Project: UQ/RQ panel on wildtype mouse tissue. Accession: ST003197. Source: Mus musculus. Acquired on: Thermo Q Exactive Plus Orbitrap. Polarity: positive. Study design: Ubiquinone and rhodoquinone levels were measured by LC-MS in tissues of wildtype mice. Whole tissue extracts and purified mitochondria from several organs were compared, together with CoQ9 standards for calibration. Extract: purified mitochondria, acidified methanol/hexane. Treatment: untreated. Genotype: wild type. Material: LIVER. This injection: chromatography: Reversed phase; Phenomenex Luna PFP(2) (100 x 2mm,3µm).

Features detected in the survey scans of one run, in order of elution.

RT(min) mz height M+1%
10.69 704.587 2.4e4 -
10.69 803.484 2.3e4 -
10.69 754.568 2.6e4 -
10.69 800.483 2.5e4 -
10.69 858.518 2.0e4 -
10.70 928.765 3.9e4 -
10.70 805.567 3.8e4 -
10.71 928.774 4.1e4 -
10.71 754.559 2.5e4 -
10.71 940.474 2.3e4 -
10.71 865.457 2.1e4 -
10.71 928.583 1.8e4 -
10.71 913.433 1.9e4 -
10.71 912.561 1.8e4 -
10.71 925.523 2.6e4 -
10.72 907.529 5.4e4 -
10.72 858.538 2.5e4 -
10.72 897.472 2.4e4 -
10.72 818.424 2.6e4 -
10.72 882.513 4.1e4 -
10.73 820.449 4.3e4 -
10.73 805.546 4.2e4 -
10.73 867.459 3.5e4 -
10.73 862.550 2.7e4 -
10.73 754.568 2.7e4 -
10.74 856.449 2.9e4 -
10.74 942.476 2.2e4 -
10.74 872.711 2.3e4 47
10.74 822.457 2.3e4 -
10.74 874.516 1.9e4 -
10.74 907.512 6.2e4 63
10.74 822.603 3.4e4 -
10.75 761.583 2.3e4 -
10.75 856.438 3.0e4 -
10.75 680.476 2.5e4 -
10.76 805.568 4.3e4 -
10.76 851.496 2.4e4 -
10.76 764.233 1.9e4 -
10.76 811.483 2.1e4 -
10.77 830.573 3.6e4 -
